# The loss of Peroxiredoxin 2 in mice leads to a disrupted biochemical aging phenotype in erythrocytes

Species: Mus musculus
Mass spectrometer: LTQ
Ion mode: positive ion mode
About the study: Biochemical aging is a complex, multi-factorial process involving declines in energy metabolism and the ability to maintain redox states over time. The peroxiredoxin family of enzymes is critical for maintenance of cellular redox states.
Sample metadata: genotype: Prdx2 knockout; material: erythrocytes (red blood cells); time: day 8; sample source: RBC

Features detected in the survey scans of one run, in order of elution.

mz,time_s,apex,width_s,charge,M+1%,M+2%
233.2,340,1.1e4,4,-,-,-
615.5,340,9.9e3,2,-,-,-
701.5,340,9.9e3,3,-,-,-
188.3,340,9.4e3,2,-,-,-
903.6,340,8.7e3,5,-,-,-
522.3,340,7.4e3,3,-,-,-
489.7,340,6.7e4,4,-,-,-
758.5,340,5.3e4,4,-,-,-
501.7,340,4.4e4,3,-,-,-
831.8,340,3.8e4,5,-,-,-
434.4,340,3.5e4,3,-,-,-
790.4,340,3.0e4,6,-,-,-
327.3,340,2.9e4,5,-,-,-
450.2,340,2.8e4,4,-,-,-
175.0,340,2.7e4,2,-,-,-
328.3,340,2.4e4,4,-,-,-
849.5,340,2.2e4,7,-,-,-
377.3,340,2.2e4,6,-,-,-
820.4,340,2.1e4,4,-,-,-
299.2,340,2.1e4,7,-,-,-
295.4,340,1.8e4,5,-,-,-
578.3,340,1.7e4,4,-,-,-
316.2,340,1.7e4,4,-,-,-
251.2,340,1.6e4,7,-,-,-
302.2,340,1.5e4,3,-,-,-
865.6,340,1.4e4,3,-,-,-
232.1,340,1.4e4,4,-,-,-
842.5,340,1.4e4,4,-,-,-
229.3,340,1.4e4,11,-,-,-
277.2,340,1.2e4,3,-,-,-
656.2,340,1.2e4,5,-,-,-
273.3,340,1.2e4,4,-,-,-
247.1,340,1.2e4,4,-,-,-
874.5,340,1.1e4,6,-,-,-
652.2,340,9.9e3,4,-,-,-
544.3,340,9.5e3,4,-,-,-
708.1,340,9.4e3,4,-,-,-
624.4,340,7.4e3,7,-,-,-
260.2,340,7.4e3,7,-,-,-
613.8,340,7.2e3,4,-,-,-
441.3,341,6.2e4,4,-,-,-
435.4,341,4.9e4,4,-,-,-
759.8,341,4.6e4,4,-,-,-
329.3,341,3.7e4,7,-,-,-
818.4,341,3.7e4,7,-,-,-
410.3,341,3.6e4,3,-,-,-
362.2,341,3.5e4,6,-,-,-
313.2,341,3.4e4,4,-,-,-
477.9,341,3.2e4,2,1,41,-
731.8,341,3.2e4,5,-,-,-
335.3,341,3.0e4,3,-,-,-
449.7,341,2.8e4,3,-,-,-
768.2,341,2.8e4,2,1,44,-
342.1,341,2.7e4,3,-,-,-
345.2,341,2.5e4,4,-,-,-
743.6,341,2.3e4,2,-,-,-
374.2,341,2.3e4,3,-,-,-
255.2,341,2.1e4,6,-,-,-
245.2,341,2.0e4,4,-,-,-
510.3,341,1.9e4,4,-,-,-
301.2,341,1.9e4,3,-,-,-
172.3,341,1.9e4,10,-,-,-
716.8,341,1.9e4,4,-,-,-
667.1,341,1.8e4,3,-,-,-
852.8,341,1.8e4,5,-,-,-
814.5,341,1.8e4,8,-,-,-
872.4,341,1.6e4,3,-,-,-
257.2,341,1.5e4,4,-,-,-
884.5,341,1.5e4,6,-,-,-
286.2,341,1.4e4,5,-,-,-
465.4,341,1.4e4,3,-,-,-
691.4,341,1.2e4,3,-,-,-
710.8,341,1.2e4,4,-,-,-
904.6,341,1.2e4,6,-,-,-
124.1,341,1.2e4,3,-,-,-
416.2,341,1.2e4,4,-,-,-
566.5,341,1.1e4,8,-,-,-
693.4,341,1.0e4,3,-,-,-
822.4,341,1.0e4,2,-,-,-
529.5,341,9.8e3,4,-,-,-
228.2,341,8.8e3,4,-,-,-
448.2,341,8.3e3,6,-,-,-
417.4,341,6.5e4,4,-,-,-
836.3,341,5.0e4,6,-,-,-
772.6,341,4.8e4,5,1,54,-
854.5,341,4.7e4,3,1,75,-
307.2,341,4.4e4,4,1,32,-
753.8,341,4.2e4,2,-,-,-
282.3,341,3.9e4,4,-,-,-
830.4,341,3.7e4,5,-,-,-
150.2,341,3.1e4,5,-,-,-
678.4,341,2.9e4,4,1,69,-
495.3,341,2.9e4,3,1,48,-
862.5,341,2.9e4,4,-,-,-
431.4,341,2.7e4,3,1,46,-
363.2,341,2.7e4,4,-,-,-
850.4,341,2.6e4,4,-,-,-
378.3,341,2.4e4,3,-,-,-
379.4,341,2.2e4,3,-,-,-
300.2,341,2.2e4,6,-,-,-
466.3,341,2.1e4,3,-,-,-
853.7,341,2.1e4,3,-,-,-
666.1,341,2.1e4,4,-,-,-
304.3,341,2.1e4,2,-,-,-
389.2,341,2.0e4,4,-,-,-
349.5,341,1.9e4,3,-,-,-
722.4,341,1.8e4,2,-,-,-
688.4,341,1.7e4,2,-,-,-
912.3,341,1.7e4,2,-,-,-
262.2,341,1.7e4,4,-,-,-
318.1,341,1.7e4,5,-,-,-
380.2,341,1.5e4,7,-,-,-
670.4,341,1.5e4,4,-,-,-
452.2,341,1.5e4,3,-,-,-
742.5,341,1.4e4,5,-,-,-
447.3,341,1.4e4,6,-,-,-
270.3,341,1.3e4,9,-,-,-
294.4,341,1.3e4,5,-,-,-
748.0,341,1.2e4,3,-,-,-
317.3,341,1.2e4,6,-,-,-
600.4,341,1.2e4,5,-,-,-
272.2,341,1.2e4,4,-,-,-
373.3,341,1.2e4,8,-,-,-
870.5,341,1.1e4,4,-,-,-
242.3,341,1.1e4,6,-,-,-
639.7,341,1.1e4,2,-,-,-
702.5,341,1.1e4,5,-,-,-
230.2,341,1.0e4,5,-,-,-
662.6,341,1.0e4,6,-,-,-
554.3,341,9.9e3,5,-,-,-
263.2,341,9.5e3,4,-,-,-
235.2,341,9.4e3,6,-,-,-
890.4,341,9.3e3,7,-,-,-
658.8,341,9.1e3,3,-,-,-
793.5,341,3.9e4,4,-,-,-
502.0,341,3.3e4,6,-,-,-
860.6,341,3.1e4,2,1,76,-
798.4,341,2.8e4,5,1,54,-
372.3,341,2.6e4,4,-,-,-
766.9,341,2.4e4,4,-,-,-
414.3,341,2.4e4,4,-,-,-
507.4,341,2.4e4,7,-,-,-
386.3,341,2.4e4,6,-,-,-
223.1,341,2.2e4,3,-,-,-
764.6,341,2.1e4,3,-,-,-
341.3,341,2.0e4,5,-,-,-
365.5,341,2.0e4,4,-,-,-
558.3,341,1.8e4,2,-,-,-
503.2,341,1.8e4,6,-,-,-
750.4,341,1.8e4,2,-,-,-
321.3,341,1.4e4,3,-,-,-
866.7,341,1.3e4,4,-,-,-
867.5,341,1.3e4,3,-,-,-
892.4,341,1.2e4,3,-,-,-
682.4,341,1.2e4,5,-,-,-
220.1,341,1.2e4,5,-,-,-
449.2,341,1.1e4,2,-,-,-
559.3,341,1.1e4,4,-,-,-
236.2,341,1.1e4,9,-,-,-
163.2,341,1.1e4,7,-,-,-
259.2,341,1.0e4,3,-,-,-
883.4,341,8.3e3,3,-,-,-
729.5,342,5.6e4,4,1,70,-
361.4,342,4.1e4,3,-,-,-
337.2,342,3.5e4,3,-,-,-
797.4,342,3.0e4,3,-,-,-
436.1,342,2.2e4,5,-,-,-
774.6,342,2.2e4,4,1,73,-
339.3,342,1.8e4,9,-,-,-
485.3,342,1.7e4,6,-,-,-
700.5,342,1.6e4,4,-,-,-
215.2,342,1.5e4,4,-,-,-
778.5,342,1.5e4,3,-,-,-
348.2,342,1.5e4,2,-,-,-
505.4,342,1.4e4,5,-,-,-
537.3,342,1.2e4,4,-,-,-
533.5,342,1.1e4,3,-,-,-
430.3,342,1.1e4,2,-,-,-
287.2,342,1.1e4,6,-,-,-
881.6,342,1.1e4,4,-,-,-
519.4,342,1.1e4,5,-,-,-
751.4,342,4.2e4,4,-,-,-
819.3,342,3.3e4,6,-,-,-
411.0,342,3.2e4,3,-,-,-
676.4,342,3.2e4,2,1,45,-
728.5,342,2.3e4,5,-,-,-
502.6,342,2.3e4,6,-,-,-
427.2,342,2.3e4,5,-,-,-
280.1,342,2.1e4,8,-,-,-
848.4,342,1.9e4,2,-,-,-
433.5,342,1.9e4,8,-,-,-
508.5,342,1.9e4,4,-,-,-
711.6,342,1.7e4,5,1,58,-
826.4,342,1.7e4,5,-,-,-
340.4,342,1.5e4,7,-,-,-
622.4,342,1.4e4,5,-,-,-
863.4,342,1.4e4,5,1,68,-
429.4,342,1.4e4,3,-,-,-
253.2,342,1.2e4,8,-,-,-
424.2,342,1.1e4,6,-,-,-
607.7,342,7.7e3,4,-,-,-
481.5,342,3.0e4,3,-,-,-
766.5,342,2.8e4,4,-,-,-
858.3,342,2.7e4,6,-,-,-
513.0,342,2.5e4,2,-,-,-
428.3,342,2.2e4,4,-,-,-
504.1,342,1.8e4,2,-,-,-
371.3,342,1.8e4,4,-,-,-
928.2,342,1.1e4,5,-,-,-
608.5,342,9.5e3,5,-,-,-
913.3,342,9.5e3,3,-,-,-
582.0,342,7.0e3,3,-,-,-
816.4,343,5.0e4,3,1,45,-
926.6,343,4.1e4,3,1,34,-
487.5,343,3.5e4,6,-,-,-
489.3,343,3.2e4,5,-,-,-
763.5,343,3.1e4,4,-,-,-
924.8,343,2.6e4,2,-,-,-
801.6,343,2.4e4,7,-,-,-
467.3,343,2.0e4,7,-,-,-
191.2,343,1.6e4,4,-,-,-
555.3,343,1.4e4,2,-,-,-
721.7,343,1.4e4,3,-,-,-
389.6,343,1.3e4,3,-,-,-
314.3,343,1.3e4,6,-,-,-
686.3,343,9.5e3,6,-,-,-
346.2,343,3.1e4,6,-,-,-
514.2,343,2.7e4,2,-,-,-
486.1,343,1.7e4,5,-,-,-
351.3,343,1.6e4,6,-,-,-
891.2,343,1.5e4,2,-,-,-
821.4,343,1.4e4,6,-,-,-
423.4,343,1.2e4,3,-,-,-
894.4,343,1.1e4,3,-,-,-
922.4,343,9.1e3,3,-,-,-
522.4,343,8.4e3,3,-,-,-
665.5,343,8.0e3,4,-,-,-
512.1,344,5.4e4,4,-,-,-
592.3,344,2.2e4,4,-,-,-
460.2,344,2.0e4,7,-,-,-
412.3,344,1.9e4,3,-,-,-
409.5,344,1.8e4,12,-,-,-
406.3,344,1.8e4,6,-,-,-
701.4,344,1.2e4,2,-,-,-
254.2,344,8.2e3,7,-,-,-
811.9,344,4.2e4,3,-,-,-
310.5,344,2.1e4,2,-,-,-
369.5,344,1.7e4,7,-,-,-
800.6,344,1.6e4,4,-,-,-
311.4,344,1.5e4,2,-,-,-
189.2,344,1.4e4,9,-,-,-
825.5,344,1.4e4,5,-,-,-
488.3,344,1.2e4,4,-,-,-
556.3,344,1.2e4,5,-,-,-
628.4,344,9.5e3,2,-,-,-
673.7,344,9.4e3,4,-,-,-
695.4,344,8.9e3,3,-,-,-
399.1,344,5.5e4,3,-,-,-
384.3,344,4.7e4,3,-,-,-
547.5,344,4.0e4,2,-,-,-
813.7,344,2.5e4,4,-,-,-
398.2,344,2.3e4,3,-,-,-
540.3,344,2.3e4,3,-,-,-
589.8,344,2.1e4,1,-,-,-
431.4,344,2.0e4,2,-,-,-
477.9,344,1.7e4,4,-,-,-
584.4,344,1.6e4,3,-,-,-
536.2,344,1.3e4,3,-,-,-
846.3,344,1.2e4,11,-,-,-
851.6,344,9.3e3,2,-,-,-
342.3,344,8.5e3,5,-,-,-
679.9,344,8.4e3,3,-,-,-
546.4,345,2.9e4,2,-,-,-
368.3,345,2.9e4,3,-,-,-
400.0,345,2.8e4,2,-,-,-
100.4,345,1.9e4,3,-,-,-
218.2,345,1.5e4,2,-,-,-
723.4,345,9.7e3,5,-,-,-
276.2,345,9.4e3,4,-,-,-
795.3,345,6.3e4,6,1,62,-
842.2,345,3.4e4,5,-,-,-
859.6,345,2.0e4,6,-,-,-
884.3,345,1.6e4,3,-,-,-
606.4,345,1.5e4,3,-,-,-
306.4,345,1.4e4,2,-,-,-
187.1,345,1.4e4,6,-,-,-
158.2,345,1.2e4,3,-,-,-
250.2,345,8.7e3,14,-,-,-
705.5,345,7.5e3,3,-,-,-
173.0,346,3.4e4,18,-,-,-
409.2,346,2.1e4,3,-,-,-
315.4,346,1.3e4,3,-,-,-
170.2,346,1.1e4,16,-,-,-
237.2,346,1.1e4,2,-,-,-
264.1,346,9.0e3,3,-,-,-
847.5,346,8.5e3,3,-,-,-
132.3,346,7.9e3,3,-,-,-
841.2,346,2.4e4,4,-,-,-
365.3,346,1.6e4,4,-,-,-
184.2,346,1.6e4,6,-,-,-
828.0,346,1.0e4,11,-,-,-
591.3,346,7.4e3,4,-,-,-
886.1,346,7.3e3,3,-,-,-
118.9,346,7.1e3,4,-,-,-
344.0,347,4.1e4,4,-,-,-
343.3,347,2.5e4,4,-,-,-
364.2,347,2.4e4,2,-,-,-
336.5,347,1.9e4,4,-,-,-
320.2,347,1.8e4,8,-,-,-
349.3,347,1.4e4,10,-,-,-
260.2,347,7.3e3,8,-,-,-
439.5,347,4.5e4,3,-,-,-
445.3,347,2.3e4,2,-,-,-
160.3,347,2.0e4,6,-,-,-
831.5,347,1.5e4,3,-,-,-
194.5,347,1.3e4,2,-,-,-
679.6,347,9.6e3,4,-,-,-
390.5,347,3.1e4,4,-,-,-
258.2,347,1.2e4,6,-,-,-
192.2,347,8.9e3,9,-,-,-
134.1,347,8.2e3,9,-,-,-
539.4,347,7.8e3,4,-,-,-
278.4,348,3.4e4,2,-,-,-
496.2,348,2.8e4,3,-,-,-
814.5,348,1.9e4,2,-,-,-
720.4,348,1.4e4,9,-,-,-
153.1,348,1.2e4,2,-,-,-
247.1,348,1.0e4,10,-,-,-
480.3,348,9.7e3,8,-,-,-
892.5,348,8.9e3,2,-,-,-
740.4,348,3.8e4,4,1,33,-
824.4,348,2.5e4,5,1,80,-
678.4,348,2.2e4,2,-,-,-
871.4,348,2.1e4,4,-,-,-
382.2,348,2.1e4,3,-,-,-
427.4,348,1.7e4,2,-,-,-
828.6,348,1.6e4,4,-,-,-
586.4,348,1.1e4,6,-,-,-
873.4,348,1.1e4,5,-,-,-
257.2,348,1.1e4,10,-,-,-
348.1,348,9.4e3,4,-,-,-
596.1,348,7.8e3,2,-,-,-
954.1,349,3.2e4,2,-,-,-
532.3,349,2.5e4,3,-,-,-
498.3,349,2.0e4,4,-,-,-
568.6,349,1.9e4,3,-,-,-
953.0,349,1.3e4,3,-,-,-
531.4,349,1.3e4,2,-,-,-
176.1,349,1.0e4,6,-,-,-
956.1,349,9.8e3,4,-,-,-
869.4,349,4.7e4,4,-,-,-
177.0,349,1.9e4,7,-,-,-
274.2,349,1.2e4,5,-,-,-
211.2,349,1.2e4,7,-,-,-
793.6,349,9.7e3,3,-,-,-
746.6,349,9.0e3,4,-,-,-
460.0,349,8.3e3,2,-,-,-
852.6,349,7.3e3,2,-,-,-
234.1,349,2.3e4,7,-,-,-
866.4,349,2.2e4,8,-,-,-
273.2,349,1.5e4,2,-,-,-
512.3,349,1.4e4,2,-,-,-
261.7,349,1.2e4,5,-,-,-
127.2,349,1.2e4,5,-,-,-
295.3,349,1.1e4,12,-,-,-
233.3,349,1.0e4,5,-,-,-
143.2,349,9.2e3,4,-,-,-
115.2,349,7.2e3,7,-,-,-
875.4,349,6.9e3,3,-,-,-
501.9,350,3.2e4,2,-,-,-
849.6,350,1.6e4,3,-,-,-
478.1,350,1.6e4,2,-,-,-
538.3,350,1.5e4,3,-,-,-
352.6,350,1.5e4,4,-,-,-
533.3,350,1.4e4,6,-,-,-
213.2,350,1.3e4,5,-,-,-
265.9,350,1.1e4,3,-,-,-
492.6,350,9.2e3,8,-,-,-
476.3,350,7.6e3,4,-,-,-
516.4,350,7.1e3,8,-,-,-
868.4,350,5.8e4,5,-,-,-
501.7,350,5.1e4,3,-,-,-
240.2,350,1.8e4,5,-,-,-
850.5,350,1.5e4,4,-,-,-
800.5,350,1.5e4,2,-,-,-
302.2,350,1.4e4,8,-,-,-
330.3,350,1.3e4,3,-,-,-
290.1,350,1.2e4,3,-,-,-
448.3,350,9.3e3,4,-,-,-
344.3,350,8.9e3,7,-,-,-
572.4,350,8.6e3,2,-,-,-
912.9,350,7.2e3,3,-,-,-
853.6,351,3.4e4,2,1,54,-
838.5,351,2.4e4,9,-,-,-
206.2,351,1.9e4,7,-,-,-
212.1,351,1.8e4,5,-,-,-
774.5,351,1.4e4,2,-,-,-
722.3,351,1.4e4,2,-,-,-
821.2,351,1.3e4,5,-,-,-
315.1,351,1.2e4,6,-,-,-
